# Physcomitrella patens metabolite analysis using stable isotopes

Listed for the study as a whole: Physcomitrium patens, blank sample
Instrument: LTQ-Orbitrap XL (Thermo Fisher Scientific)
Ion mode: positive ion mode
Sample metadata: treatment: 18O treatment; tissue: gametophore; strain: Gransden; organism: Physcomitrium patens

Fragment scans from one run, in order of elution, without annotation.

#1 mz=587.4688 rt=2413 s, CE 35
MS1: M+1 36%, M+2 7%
<pre>
309.3549 4
311.2767 4
335.3958 4
449.4114 4
475.3743 7
477.5134 12
489.4337 11
495.4958 28
503.4403 7
513.5527 13
517.3986 5
531.3908 6
551.4489 4
569.4378 100
</pre>

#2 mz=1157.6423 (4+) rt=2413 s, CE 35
<pre>
922.5258 31
923.5669 13
1095.3506 10
1097.9918 14
1099.1168 12
1100.7107 12
1381.7028 12
1382.3578 9
1395.1597 11
1428.4073 17
1429.0337 12
1460.4092 13
1466.1002 100
1894.3650 13
</pre>

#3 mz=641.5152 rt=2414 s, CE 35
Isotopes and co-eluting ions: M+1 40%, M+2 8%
<pre>
285.2269 6
287.2719 13
337.2889 17
339.3442 8
475.1829 6
529.4943 7
531.4059 9
543.3795 6
549.4447 41
550.4952 16
557.5097 8
567.4985 10
623.4767 100
624.5311 39
</pre>

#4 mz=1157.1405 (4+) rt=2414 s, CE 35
<pre>
837.4731 12
921.7035 17
922.4406 10
1097.4541 10
1173.8274 12
1186.8015 10
1262.5038 15
1266.4099 10
1267.3259 18
1381.6061 21
1394.7909 11
1427.7526 48
1459.9548 15
1465.5408 100
</pre>

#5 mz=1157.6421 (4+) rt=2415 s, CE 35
<pre>
922.9467 11
931.2288 14
1021.9639 13
1023.9819 19
1098.1228 17
1101.4309 11
1215.3231 18
1262.4647 22
1263.4700 23
1382.6622 16
1428.2072 37
1465.9764 100
1894.3132 9
1895.0978 10
</pre>

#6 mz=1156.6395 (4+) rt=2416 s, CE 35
<pre>
725.3689 13
824.2677 100
931.1216 68
940.5388 17
950.1123 40
1034.7817 52
1049.8417 28
1081.3997 29
1119.1920 26
1128.7324 49
1138.1561 36
1256.0845 19
1563.8406 46
1805.9442 13
</pre>

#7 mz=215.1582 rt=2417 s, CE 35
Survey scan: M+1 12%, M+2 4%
<pre>
74.0157 100
75.0646 4
116.0199 44
</pre>

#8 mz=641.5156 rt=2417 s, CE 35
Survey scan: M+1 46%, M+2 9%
<pre>
287.2635 11
337.3033 12
339.3652 6
359.3725 4
489.4897 4
503.5148 4
529.4510 7
531.3705 11
543.3362 5
549.5557 37
557.3961 7
567.5625 13
605.5229 5
623.4401 100
</pre>

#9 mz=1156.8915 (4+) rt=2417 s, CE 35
<pre>
922.0231 48
1253.4456 29
1256.5604 30
1291.9744 46
1381.2582 64
1389.0389 38
1404.9011 28
1417.0463 23
1427.9135 100
1465.4734 91
1489.4437 25
1820.6189 45
1884.4366 49
1925.3146 36
</pre>

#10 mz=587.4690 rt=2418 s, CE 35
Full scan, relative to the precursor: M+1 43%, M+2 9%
<pre>
335.3059 5
337.3057 4
461.4194 5
463.3618 6
475.4099 12
477.4765 12
489.4548 14
495.4503 35
503.4012 8
513.5819 11
517.4166 6
531.4735 6
551.4395 5
569.4310 100
</pre>

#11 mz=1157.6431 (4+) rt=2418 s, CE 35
<pre>
921.6973 10
922.7526 21
1100.4314 14
1101.7144 10
1263.0530 30
1294.1610 12
1381.9333 14
1383.0067 17
1395.7424 8
1428.3315 59
1429.0017 11
1466.1283 100
1679.9895 9
1894.8810 10
</pre>

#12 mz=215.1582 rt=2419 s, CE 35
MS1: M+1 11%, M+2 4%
<pre>
73.9977 100
116.0197 43
</pre>

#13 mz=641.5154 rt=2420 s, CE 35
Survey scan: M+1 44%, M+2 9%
<pre>
285.3083 6
287.2847 10
337.3205 14
339.2858 6
437.5237 4
503.4056 5
515.4227 4
531.4835 10
543.4402 4
549.4393 42
557.4587 9
567.5126 11
605.5358 7
623.4720 100
</pre>

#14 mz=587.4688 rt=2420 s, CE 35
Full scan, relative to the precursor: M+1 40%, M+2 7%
<pre>
309.3521 5
311.2515 4
335.2573 5
397.4103 4
461.3666 5
463.4054 3
475.4966 10
477.4631 13
489.4393 13
495.5693 30
503.4161 9
513.4007 13
517.5428 6
569.3908 100
</pre>

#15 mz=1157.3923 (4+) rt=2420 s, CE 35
<pre>
922.1394 26
922.9208 15
1020.8003 13
1097.7378 12
1215.3020 15
1263.0450 15
1357.4540 15
1381.6753 14
1382.4470 12
1395.1595 20
1428.1075 55
1465.6489 100
1466.5984 13
1893.9954 18
</pre>

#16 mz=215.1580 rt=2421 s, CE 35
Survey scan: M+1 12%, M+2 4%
<pre>
74.0057 100
75.0695 4
87.9811 3
115.9801 41
</pre>

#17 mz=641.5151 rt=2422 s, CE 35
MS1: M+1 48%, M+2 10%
<pre>
269.2235 5
285.2463 6
287.2352 10
337.3551 13
339.3802 6
437.2667 4
529.3794 5
531.4790 11
543.5189 5
549.4926 44
557.4955 6
567.4335 11
605.5666 5
623.4562 100
</pre>

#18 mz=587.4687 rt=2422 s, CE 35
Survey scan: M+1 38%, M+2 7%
<pre>
311.2902 4
335.3229 5
461.4028 4
463.4324 4
475.4282 10
477.5018 10
489.4954 12
495.4700 31
503.4504 10
513.4881 14
517.3118 6
531.5273 7
551.4592 5
569.4258 100
</pre>

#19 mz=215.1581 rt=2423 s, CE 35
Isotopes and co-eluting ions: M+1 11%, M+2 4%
<pre>
74.0348 100
75.0854 4
116.0040 42
</pre>

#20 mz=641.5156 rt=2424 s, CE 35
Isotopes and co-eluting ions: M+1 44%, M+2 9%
<pre>
269.3197 4
285.2874 4
287.2584 9
337.4020 11
339.3904 5
361.3680 4
529.4793 5
531.5328 12
543.4706 5
549.4860 43
557.4631 7
567.4245 12
605.5249 4
623.4399 100
</pre>

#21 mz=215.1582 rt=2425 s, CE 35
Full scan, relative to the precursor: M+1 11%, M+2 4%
<pre>
74.0300 100
75.1041 5
115.9982 43
</pre>

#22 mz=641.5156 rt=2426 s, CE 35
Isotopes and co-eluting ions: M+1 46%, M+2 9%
<pre>
285.2128 6
287.2400 11
337.3160 12
339.3719 6
361.2689 5
503.5193 5
529.4286 5
531.3895 10
543.4927 5
549.4288 44
557.4622 8
567.5195 13
605.4040 5
623.4753 100
</pre>

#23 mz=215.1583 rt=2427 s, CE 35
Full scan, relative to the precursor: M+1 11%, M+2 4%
<pre>
74.0142 100
75.0107 4
87.9591 3
115.9924 44
</pre>

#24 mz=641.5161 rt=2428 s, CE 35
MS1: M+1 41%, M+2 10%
<pre>
285.3289 4
287.3133 10
337.2673 11
465.3980 4
475.3305 4
489.3798 4
503.4162 4
529.3548 4
531.5689 9
543.4727 5
549.4630 45
557.4068 6
567.4476 10
623.4239 100
</pre>

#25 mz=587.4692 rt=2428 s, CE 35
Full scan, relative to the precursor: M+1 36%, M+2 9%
<pre>
311.3434 5
335.3297 6
397.3094 4
461.3497 4
475.4306 10
477.4521 12
489.3820 13
495.4122 28
503.4112 7
513.4576 14
517.4561 6
531.4746 5
551.4510 5
569.4525 100
</pre>

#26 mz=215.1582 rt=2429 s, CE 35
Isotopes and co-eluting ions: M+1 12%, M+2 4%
<pre>
74.0340 100
88.0693 3
115.9922 40
</pre>

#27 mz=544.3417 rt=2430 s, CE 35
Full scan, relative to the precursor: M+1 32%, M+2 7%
<pre>
184.0805 26
526.3622 100
</pre>

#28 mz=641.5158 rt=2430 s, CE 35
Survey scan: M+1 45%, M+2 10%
<pre>
285.3546 6
287.2270 11
337.2025 14
339.2990 7
359.2694 5
361.4443 4
529.4769 6
531.5953 10
543.5574 5
549.4974 43
557.4844 9
567.4471 12
605.4447 5
623.4704 100
</pre>

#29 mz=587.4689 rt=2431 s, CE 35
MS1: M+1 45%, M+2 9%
<pre>
311.3511 4
335.3724 4
337.2949 4
461.4718 5
463.4059 5
475.3646 7
477.4421 12
489.4847 13
495.4061 30
503.4622 8
513.4073 12
517.5181 6
531.3994 6
569.4116 100
</pre>

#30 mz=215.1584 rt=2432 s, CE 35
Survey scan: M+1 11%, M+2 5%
<pre>
74.0318 100
75.1053 4
116.0049 42
</pre>

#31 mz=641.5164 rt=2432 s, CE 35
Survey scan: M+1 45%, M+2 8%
<pre>
285.2841 4
337.3482 12
339.3555 5
475.4523 4
503.4703 4
515.3689 5
529.3804 4
531.5208 10
543.5076 6
549.4360 45
557.4861 7
567.5399 12
605.4558 4
623.5222 100
</pre>

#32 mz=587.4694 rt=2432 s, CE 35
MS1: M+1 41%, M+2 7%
<pre>
309.3790 4
311.3251 4
335.3996 5
337.4014 4
461.4934 4
475.4167 7
477.4463 12
489.5296 9
495.4695 31
503.4772 8
513.3596 11
517.4695 5
531.5099 5
569.4240 100
</pre>

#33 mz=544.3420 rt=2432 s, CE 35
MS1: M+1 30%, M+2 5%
<pre>
184.1335 23
526.3712 100
</pre>

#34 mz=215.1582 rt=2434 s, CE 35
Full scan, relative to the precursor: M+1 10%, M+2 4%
<pre>
73.9934 100
75.1011 4
116.0192 44
197.0535 3
</pre>

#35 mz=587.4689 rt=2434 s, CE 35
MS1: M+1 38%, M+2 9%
<pre>
309.3495 5
335.4026 5
397.3483 6
461.4147 5
463.4592 5
475.4055 8
477.5177 12
489.4035 14
495.4195 33
503.3471 10
513.4269 13
531.4230 6
551.3912 5
569.4433 100
</pre>

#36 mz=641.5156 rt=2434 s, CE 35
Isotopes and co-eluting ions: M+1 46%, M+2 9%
<pre>
285.2348 6
287.3575 9
337.2709 13
339.3323 5
361.2695 5
515.3312 4
529.4756 5
531.5319 9
543.4028 5
549.5320 40
557.4402 6
567.6276 11
605.3867 7
623.4921 100
</pre>

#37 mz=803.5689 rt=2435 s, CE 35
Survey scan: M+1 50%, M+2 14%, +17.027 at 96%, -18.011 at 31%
<pre>
337.3694 8
437.2075 5
641.5601 96
643.4785 6
653.4574 6
661.6313 11
662.6010 8
707.4461 9
725.3194 15
731.1025 8
749.4020 16
760.4045 10
767.2667 17
785.4494 100
</pre>

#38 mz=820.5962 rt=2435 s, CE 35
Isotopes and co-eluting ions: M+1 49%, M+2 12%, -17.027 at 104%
<pre>
245.2725 5
337.3466 42
361.1691 5
549.5406 5
571.5264 6
623.5729 16
641.3666 100
658.3411 7
679.3900 9
732.3043 4
776.2817 14
785.1755 17
801.7386 10
802.5651 27
</pre>

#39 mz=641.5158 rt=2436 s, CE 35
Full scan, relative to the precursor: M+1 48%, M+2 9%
<pre>
285.2377 6
287.2927 11
337.3463 22
445.1899 6
529.3506 8
531.3832 8
543.4700 7
549.4279 41
550.4782 15
557.4142 7
567.4943 12
622.9021 16
623.5626 100
624.4863 34
</pre>

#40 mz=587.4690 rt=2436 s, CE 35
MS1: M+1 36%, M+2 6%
<pre>
309.3611 4
335.3921 5
461.4853 5
463.2939 4
475.3820 9
477.4410 14
489.4597 11
495.4747 30
503.3288 8
513.4825 12
517.4544 5
531.5137 6
551.3940 4
569.4239 100
</pre>

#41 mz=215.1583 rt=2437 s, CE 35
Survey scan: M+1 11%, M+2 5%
<pre>
74.0339 100
115.9909 42
</pre>

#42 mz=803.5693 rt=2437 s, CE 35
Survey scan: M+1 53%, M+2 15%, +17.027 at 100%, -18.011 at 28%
<pre>
337.3192 7
499.1711 5
641.4312 100
643.3972 5
661.2527 8
662.4777 14
725.4606 12
731.4314 8
749.4186 19
759.5518 6
760.5007 6
767.2938 22
785.3776 79
786.1780 5
</pre>

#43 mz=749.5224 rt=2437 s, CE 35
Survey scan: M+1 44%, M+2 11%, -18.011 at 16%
<pre>
469.3981 4
569.4702 5
586.7344 8
587.4832 52
589.4595 7
607.6884 6
608.5477 4
653.4413 4
671.3532 5
695.3867 10
712.7816 5
713.7114 10
730.3412 33
731.4691 100
</pre>

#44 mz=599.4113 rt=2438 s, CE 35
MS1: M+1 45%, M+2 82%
<pre>
203.1410 12
221.1485 100
222.1978 10
299.2076 18
391.2359 38
392.3311 10
419.3338 14
427.2952 23
507.2656 51
508.3391 12
538.2686 19
543.3400 9
581.3499 39
582.4019 19
</pre>

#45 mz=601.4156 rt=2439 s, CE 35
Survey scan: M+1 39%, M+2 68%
<pre>
203.2385 16
221.1336 100
222.1460 28
223.1943 60
299.1402 14
391.3181 41
392.2792 20
393.2942 28
429.3664 23
508.4833 37
509.4306 56
581.3965 16
582.4152 33
583.4902 49
</pre>

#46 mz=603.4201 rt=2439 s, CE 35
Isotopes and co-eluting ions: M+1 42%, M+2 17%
<pre>
203.1570 10
211.2063 9
221.1086 17
223.1983 100
249.2433 13
393.3514 38
421.4415 13
431.3884 19
510.4969 20
511.4002 49
547.5745 9
583.3951 34
584.4424 12
585.4138 23
</pre>

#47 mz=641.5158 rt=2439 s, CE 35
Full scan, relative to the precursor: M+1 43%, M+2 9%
<pre>
285.2156 5
287.2682 8
337.3597 13
339.3233 7
503.4222 4
515.3967 4
529.4994 4
531.3863 7
543.4323 6
549.5062 40
557.3974 7
567.4722 11
605.5764 5
623.4474 100
</pre>

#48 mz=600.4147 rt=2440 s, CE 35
<pre>
221.1819 100
222.1862 26
247.1890 10
299.1471 12
391.3312 32
392.3904 20
419.3055 18
420.2961 11
427.3644 14
428.3856 9
507.3365 31
508.4273 31
581.4522 40
582.4974 41
</pre>

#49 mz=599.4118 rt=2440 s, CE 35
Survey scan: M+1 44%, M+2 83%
<pre>
203.2428 10
221.1581 100
222.2172 9
299.2157 13
365.2983 7
391.2870 38
392.3618 8
419.2955 12
427.4182 14
507.3629 39
508.4320 11
525.3598 7
581.4336 30
582.5124 13
</pre>

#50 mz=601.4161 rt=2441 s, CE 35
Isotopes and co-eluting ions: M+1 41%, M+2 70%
<pre>
203.1824 16
221.1432 100
222.2161 29
223.2580 69
299.1788 14
391.3375 31
393.3654 33
419.2669 17
429.3988 24
508.4071 26
509.3826 66
581.4411 17
582.4970 32
583.4733 44
</pre>

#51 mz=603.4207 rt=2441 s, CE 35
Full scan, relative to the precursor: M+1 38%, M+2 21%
<pre>
203.2390 13
209.1527 10
221.1556 24
223.1972 100
301.2715 13
393.3145 40
421.3555 16
431.3826 21
509.4495 11
510.5095 26
511.3842 42
583.4246 33
584.4695 22
585.4715 17
</pre>

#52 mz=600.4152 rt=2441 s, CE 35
<pre>
203.2320 12
221.1695 100
222.2027 24
299.2306 13
365.3306 9
391.2721 43
392.2593 21
419.1586 20
427.3276 15
507.3880 37
508.3408 28
563.3975 10
581.4008 53
582.3727 43
</pre>

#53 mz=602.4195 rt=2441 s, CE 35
<pre>
221.1744 100
222.1727 41
223.1792 98
224.2030 25
391.4000 37
392.3507 26
393.3109 33
394.3683 26
430.3040 25
509.2638 53
510.4196 73
582.4282 28
583.4438 55
584.4584 72
</pre>

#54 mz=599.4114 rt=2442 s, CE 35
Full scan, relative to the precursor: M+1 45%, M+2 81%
<pre>
203.2101 9
221.1061 100
222.1349 12
247.1971 8
299.1200 10
365.3257 6
391.2671 32
392.3682 7
419.3914 11
427.3339 19
507.2736 42
508.3964 10
581.4343 29
582.4680 15
</pre>

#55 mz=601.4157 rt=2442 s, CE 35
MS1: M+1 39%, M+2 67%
<pre>
203.1826 13
221.1148 100
222.1764 23
223.2576 63
301.3223 14
391.2027 34
392.3895 12
393.3965 24
429.3424 26
508.4346 17
509.2566 71
581.3519 18
582.5411 24
583.5049 41
</pre>

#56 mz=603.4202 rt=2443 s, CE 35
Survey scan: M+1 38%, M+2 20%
<pre>
183.2044 8
203.2292 9
221.1993 15
223.1524 100
301.2260 14
393.3467 40
421.4095 12
431.3491 17
510.3471 11
511.4295 51
547.5762 9
583.4074 26
584.5109 11
585.3932 20
</pre>

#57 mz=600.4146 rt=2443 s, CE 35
<pre>
203.2140 12
221.1159 100
222.2450 28
247.2239 9
299.2864 15
391.2459 35
392.3394 24
419.2881 19
420.4073 10
427.4052 10
507.3220 37
508.2900 26
581.3336 46
582.4579 43
</pre>

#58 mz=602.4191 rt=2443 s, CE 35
<pre>
203.1186 22
221.1548 100
223.2022 100
224.1997 29
391.3557 40
392.3024 25
393.3312 47
429.3266 23
509.2465 77
510.2933 55
581.4555 33
582.5309 22
583.4499 59
584.4583 47
</pre>

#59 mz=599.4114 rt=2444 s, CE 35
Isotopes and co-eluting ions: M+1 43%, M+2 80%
<pre>
203.2220 12
221.0995 100
222.1302 14
247.2289 12
299.1410 15
365.2382 9
391.1958 42
392.2337 8
419.3251 12
427.3623 16
507.3065 53
508.2985 12
581.3764 37
582.4191 14
</pre>

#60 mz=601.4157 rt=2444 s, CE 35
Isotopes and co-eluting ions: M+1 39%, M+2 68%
<pre>
203.2144 16
221.1151 100
222.1953 28
223.1963 65
299.2018 15
391.3304 28
392.3028 15
393.2874 27
429.4548 24
508.4526 28
509.3339 53
581.3883 17
582.3841 32
583.4214 46
</pre>

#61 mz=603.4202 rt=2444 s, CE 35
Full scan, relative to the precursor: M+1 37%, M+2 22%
<pre>
203.1806 13
221.1266 21
223.1373 100
249.2094 10
301.2270 14
393.3050 35
421.3472 13
431.3943 18
510.3291 17
511.3201 49
582.6312 11
583.4211 29
584.3991 16
585.5131 18
</pre>

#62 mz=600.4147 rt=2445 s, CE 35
<pre>
203.1973 13
221.1151 100
222.1348 39
299.1745 14
391.1984 40
392.3128 32
419.2433 16
420.3374 13
427.3342 14
428.3749 15
507.2923 35
508.3328 39
581.4789 46
582.3928 53
</pre>

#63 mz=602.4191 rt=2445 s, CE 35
<pre>
221.0941 100
222.1884 34
223.2029 96
391.3028 37
392.2779 31
393.3389 34
419.3250 24
429.3805 23
509.3521 74
510.4322 43
581.3376 30
582.5812 33
583.4589 74
584.3649 47
</pre>

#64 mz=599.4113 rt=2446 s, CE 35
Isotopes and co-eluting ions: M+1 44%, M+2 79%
<pre>
203.2089 11
221.1163 100
222.2113 13
247.1758 11
299.2283 15
365.3275 9
391.2869 37
419.3323 12
427.2756 21
507.2430 49
508.3454 14
538.3013 9
581.3364 39
582.5139 17
</pre>

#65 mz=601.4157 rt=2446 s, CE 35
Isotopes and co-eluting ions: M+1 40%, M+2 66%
<pre>
203.2188 15
221.1389 100
222.2033 22
223.1688 73
391.2347 37
392.3688 16
393.3195 31
419.3841 16
429.3668 23
508.3107 28
509.4034 66
581.4145 23
582.5834 30
583.4322 43
</pre>

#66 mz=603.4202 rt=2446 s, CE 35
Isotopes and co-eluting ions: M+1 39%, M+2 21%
<pre>
221.1201 23
223.1732 100
249.2698 12
301.1343 16
392.7318 15
393.3631 34
421.3748 13
431.4299 14
510.3779 14
511.4097 49
582.8759 16
583.5150 20
584.3962 13
585.4634 19
</pre>

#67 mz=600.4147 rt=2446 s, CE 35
<pre>
203.0965 10
221.1411 100
222.2053 23
299.2197 11
391.2994 40
392.3795 17
419.3507 17
427.2893 12
428.3511 9
507.3968 29
508.3522 27
564.5057 9
581.3788 49
582.4128 39
</pre>

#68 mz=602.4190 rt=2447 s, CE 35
<pre>
221.1103 100
222.2675 38
223.1628 89
224.1163 22
391.3193 39
392.2930 27
393.2762 38
508.7653 22
509.4142 54
510.3665 47
581.3259 25
582.4702 26
583.4421 66
584.4424 49
</pre>

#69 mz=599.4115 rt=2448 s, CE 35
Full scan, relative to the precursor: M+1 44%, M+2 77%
<pre>
203.2195 11
221.1025 100
222.2172 12
247.1542 9
299.3354 14
365.1146 9
391.2814 34
419.3535 13
427.3770 15
507.2561 48
508.4193 11
538.3112 10
581.3153 35
582.4508 10
</pre>

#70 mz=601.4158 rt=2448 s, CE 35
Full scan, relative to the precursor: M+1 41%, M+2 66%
<pre>
203.2177 14
221.1237 100
222.0933 16
223.1503 62
299.1854 13
391.3556 33
393.3734 27
419.3157 12
429.3576 28
508.4661 19
509.3255 65
581.3400 20
582.4112 16
583.5099 41
</pre>

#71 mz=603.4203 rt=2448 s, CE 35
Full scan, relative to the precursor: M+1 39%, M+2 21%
<pre>
203.1524 11
221.1490 22
223.0399 100
224.1424 11
301.3075 11
393.2703 29
421.3738 11
431.3800 21
510.4360 16
511.4142 48
547.1979 12
583.4247 24
584.4911 16
585.5415 18
</pre>

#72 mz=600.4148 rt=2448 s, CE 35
<pre>
203.1828 11
221.1164 100
222.1335 23
299.2028 13
391.2358 42
392.3564 22
419.4667 12
427.3597 11
507.3034 37
508.2987 35
543.3551 9
564.3859 10
581.3329 49
582.3678 43
</pre>

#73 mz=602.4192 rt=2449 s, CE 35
<pre>
221.1302 100
223.1828 86
224.1437 32
391.3835 24
392.2775 33
393.2890 36
394.3890 23
429.3628 25
509.3254 47
510.3289 86
545.5181 23
582.4374 25
583.5778 52
584.3835 59
</pre>

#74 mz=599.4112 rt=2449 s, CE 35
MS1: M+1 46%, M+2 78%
<pre>
203.1633 11
221.1182 100
222.2192 11
299.2023 11
365.4153 8
391.3373 36
419.2335 11
427.3107 17
507.3517 48
508.3948 13
538.3561 14
563.3985 9
581.3486 39
582.4653 22
</pre>

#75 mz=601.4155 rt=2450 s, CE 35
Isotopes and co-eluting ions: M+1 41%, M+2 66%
<pre>
203.1628 16
221.1089 100
222.1566 23
223.2215 67
299.1957 15
391.3221 28
392.2648 15
393.3365 29
429.4810 23
508.5443 23
509.4407 66
581.3271 18
582.4151 23
583.4590 49
</pre>

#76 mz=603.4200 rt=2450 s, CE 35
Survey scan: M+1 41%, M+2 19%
<pre>
203.1591 12
221.1005 21
222.1697 11
223.1826 100
393.3764 28
421.3812 12
431.3314 15
509.5253 11
510.5435 27
511.3428 38
582.5912 11
583.4608 25
584.4424 20
585.3741 19
</pre>

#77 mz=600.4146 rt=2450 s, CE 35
<pre>
203.0985 12
221.1634 100
222.1730 23
299.2321 15
391.2667 37
392.2805 20
419.3835 16
427.4044 15
507.3474 35
508.2849 29
543.4079 11
563.4135 10
581.3998 52
582.3801 35
</pre>

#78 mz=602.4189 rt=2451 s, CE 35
<pre>
221.1363 100
222.1525 29
223.1528 100
224.1934 23
391.3334 40
393.2858 40
429.3500 24
509.2978 77
510.3322 48
545.4293 29
581.3836 31
582.5020 31
583.4703 80
584.3737 61
</pre>

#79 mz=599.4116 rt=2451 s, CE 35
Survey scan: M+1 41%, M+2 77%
<pre>
203.1613 14
221.1246 100
222.1530 12
299.1530 13
391.2546 34
392.3146 9
419.2870 14
427.3272 18
507.3157 50
508.4429 11
538.3262 14
543.3719 8
581.4288 32
582.4718 13
</pre>

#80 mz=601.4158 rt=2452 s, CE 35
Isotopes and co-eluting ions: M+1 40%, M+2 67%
<pre>
221.1546 100
222.2034 28
223.2057 69
299.2198 17
301.2957 15
391.2734 37
393.2999 27
419.2802 17
429.3336 23
508.6059 35
509.4496 62
581.3933 20
582.6042 43
583.5468 42
</pre>

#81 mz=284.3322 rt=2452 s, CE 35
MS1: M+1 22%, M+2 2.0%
<pre>
85.0700 55
130.1326 10
159.1823 9
172.2154 11
190.8891 10
199.2238 10
212.2260 18
222.9250 15
228.2381 8
242.2718 19
243.2170 8
252.0424 10
267.9006 100
269.1852 20
</pre>

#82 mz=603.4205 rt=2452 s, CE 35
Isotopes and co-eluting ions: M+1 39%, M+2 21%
<pre>
203.1906 14
221.1305 25
222.2557 14
223.1670 100
249.2666 12
301.2465 14
393.2841 39
421.3385 14
431.3668 17
510.4755 27
511.3766 48
583.3857 29
584.4059 20
585.4252 19
</pre>

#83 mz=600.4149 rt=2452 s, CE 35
<pre>
203.0902 10
221.1649 100
222.2040 27
247.1995 9
299.1956 10
391.3249 27
392.3336 20
419.3253 18
427.3398 9
507.3038 38
508.4106 32
543.3940 10
581.3949 42
582.5013 38
</pre>

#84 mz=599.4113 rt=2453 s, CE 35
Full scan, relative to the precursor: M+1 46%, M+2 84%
<pre>
203.2173 10
221.1436 100
222.1591 13
247.2478 10
299.2266 16
391.2602 42
427.3599 14
507.3021 55
508.3929 12
538.3034 20
563.3621 10
580.6733 15
581.3780 35
582.4968 18
</pre>

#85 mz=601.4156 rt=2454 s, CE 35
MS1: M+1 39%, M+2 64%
<pre>
203.0909 20
221.1363 100
222.1575 21
223.2409 74
391.2369 35
393.2861 25
419.3129 16
429.3402 24
508.3613 29
509.3384 71
545.4828 20
581.3299 23
582.3680 30
583.4389 50
</pre>

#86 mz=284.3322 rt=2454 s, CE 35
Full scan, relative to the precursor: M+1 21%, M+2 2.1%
<pre>
85.0836 64
135.1635 25
198.9986 15
207.1085 13
238.0570 19
242.2106 9
248.0066 22
252.0129 10
253.8285 13
256.2814 24
266.1437 83
268.1703 100
269.1906 29
270.2085 13
</pre>

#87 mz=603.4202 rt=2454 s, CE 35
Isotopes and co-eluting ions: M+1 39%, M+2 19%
<pre>
203.1032 14
221.2278 29
223.1787 100
224.1989 12
301.2643 16
393.3152 40
431.3827 18
510.4250 30
511.3693 61
546.4853 13
547.3629 18
583.4119 28
584.3829 25
585.5104 21
</pre>

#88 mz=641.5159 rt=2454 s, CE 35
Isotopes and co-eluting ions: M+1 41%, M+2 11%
<pre>
269.2973 5
285.3032 5
287.2950 11
337.3093 13
339.3816 5
361.3826 5
503.4330 5
529.6183 4
531.4870 10
543.5436 6
549.4762 45
557.4295 7
567.5692 10
623.4637 100
</pre>

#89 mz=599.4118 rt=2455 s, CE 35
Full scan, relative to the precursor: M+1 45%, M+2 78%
<pre>
203.1855 12
221.0834 100
222.1723 12
299.1243 13
391.2742 37
419.3309 9
427.2986 17
507.3157 45
508.3144 16
538.3513 27
543.4484 10
580.5799 11
581.4182 41
582.4995 12
</pre>

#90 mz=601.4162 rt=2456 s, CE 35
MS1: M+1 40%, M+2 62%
<pre>
203.0966 15
221.1740 100
223.1390 59
391.3726 31
392.3451 19
393.2401 26
429.3350 19
508.3725 38
509.4175 70
544.4039 14
545.4267 15
581.4333 23
582.4698 41
583.4378 47
</pre>

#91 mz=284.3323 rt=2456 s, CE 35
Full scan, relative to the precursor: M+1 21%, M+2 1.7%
<pre>
84.9803 37
155.9840 12
206.1890 9
215.0497 7
227.9186 11
239.2140 7
241.0032 13
248.1494 9
254.2543 9
266.2082 54
267.2256 16
268.0876 100
269.2079 9
275.2841 11
</pre>
